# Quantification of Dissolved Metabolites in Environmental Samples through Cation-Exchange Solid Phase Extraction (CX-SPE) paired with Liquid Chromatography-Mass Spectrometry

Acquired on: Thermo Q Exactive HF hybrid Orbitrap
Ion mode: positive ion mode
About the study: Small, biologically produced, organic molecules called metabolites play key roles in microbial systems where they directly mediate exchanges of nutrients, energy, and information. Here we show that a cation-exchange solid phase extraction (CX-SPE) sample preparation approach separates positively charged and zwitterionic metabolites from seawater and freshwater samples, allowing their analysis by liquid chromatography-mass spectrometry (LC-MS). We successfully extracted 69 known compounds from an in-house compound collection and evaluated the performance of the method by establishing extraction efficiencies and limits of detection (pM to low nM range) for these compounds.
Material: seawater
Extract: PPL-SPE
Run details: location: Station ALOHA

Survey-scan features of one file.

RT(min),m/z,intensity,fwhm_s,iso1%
8.96,209.154,1.6e4,9,-
8.97,106.053,6.5e4,9,-
8.97,227.086,5.8e4,13,-
8.97,90.055,2.5e4,55,-
8.97,120.081,1.9e4,4,-
8.99,284.134,1.1e5,8,-
8.99,168.066,2.8e4,9,-
8.99,140.959,2.7e4,35,-
8.99,275.277,2.4e4,9,-
8.99,397.398,2.0e4,11,-
8.99,174.087,1.9e4,26,-
8.99,91.042,1.8e4,18,-
8.99,325.161,1.7e4,7,-
8.99,150.055,1.7e4,7,-
8.99,345.137,1.6e4,7,-
9.00,312.165,2.3e4,4,-
9.00,100.040,2.0e4,10,-
9.00,176.092,1.7e4,7,-
9.02,289.089,3.8e4,8,-
9.02,369.102,2.8e4,33,-
9.02,228.160,2.4e4,25,-
9.02,267.107,2.4e4,7,-
9.02,145.076,2.3e4,34,-
9.02,282.134,2.3e4,51,-
9.02,298.176,1.9e4,6,-
9.02,240.123,1.9e4,12,-
9.02,120.056,1.9e4,15,-
9.02,141.102,1.8e4,7,-
9.02,143.040,1.7e4,10,-
9.02,406.057,1.7e4,9,-
9.02,126.086,1.7e4,12,-
9.02,404.191,1.6e4,6,-
9.03,138.969,1.2e5,59,-
9.03,503.124,1.1e5,24,30
9.03,105.045,1.0e5,10,-
9.03,368.601,3.2e4,15,-
9.03,141.051,2.7e4,42,-
9.03,619.040,2.3e4,12,-
9.03,250.107,2.1e4,11,-
9.03,98.097,1.8e4,12,-
9.03,126.055,1.6e4,9,-
9.05,307.129,6.1e4,10,-
9.05,561.082,3.8e4,21,-
9.05,563.079,3.4e4,22,-
9.05,119.090,3.0e4,189,-
9.05,397.580,2.9e4,18,-
9.05,186.222,2.3e4,27,-
9.05,398.579,2.2e4,14,-
9.05,456.537,1.9e4,6,-
9.05,180.160,1.9e4,9,-
9.07,532.721,1.9e4,13,-
9.07,124.041,1.9e4,18,-
9.07,533.102,1.8e4,8,-
9.08,115.050,1.9e4,9,-
9.08,181.097,1.8e4,15,-
9.08,245.121,1.7e4,9,-
9.08,241.119,1.7e4,21,-
9.08,448.194,1.6e4,15,-
9.10,267.134,2.0e4,9,-
9.11,140.071,1.9e4,7,-
9.13,349.994,1.1e5,25,-
9.13,275.278,2.2e4,6,-
9.13,183.085,2.1e4,8,-
9.13,369.599,2.1e4,12,-
9.13,340.123,1.9e4,10,-
9.14,294.032,1.2e5,30,-
9.14,224.128,1.1e5,15,-
9.14,165.055,5.0e4,9,-
9.14,285.095,3.8e4,8,-
9.14,426.559,2.6e4,9,-
9.14,370.186,2.1e4,19,-
9.14,280.139,2.0e4,8,-
9.14,113.035,1.9e4,6,-
9.14,202.108,1.9e4,13,-
9.14,202.180,1.7e4,6,-
9.14,76.076,1.7e4,13,-
9.16,155.082,1.1e5,14,-
9.16,136.076,7.5e4,12,-
9.16,326.160,2.4e4,13,-
9.16,621.037,2.2e4,14,-
9.16,243.097,1.7e4,9,-
9.18,184.060,2.6e4,21,-
9.19,123.044,3.4e4,10,-
9.19,128.107,3.2e4,134,-
9.19,121.029,2.4e4,35,-
9.19,149.060,2.3e4,13,-
9.21,162.076,9.2e4,23,-
9.21,119.049,2.6e4,8,-
9.21,97.065,2.4e4,15,-
9.21,199.097,1.8e4,11,-
9.22,105.045,1.0e5,13,-
9.22,288.144,2.4e4,20,-
9.22,217.107,2.2e4,16,-
9.22,105.070,2.0e4,24,-
9.22,356.170,2.0e4,6,-
9.22,185.165,1.9e4,14,-
9.22,312.040,1.9e4,17,-
9.22,297.108,1.8e4,15,-
9.22,280.155,1.8e4,7,-
9.22,167.154,1.7e4,9,-
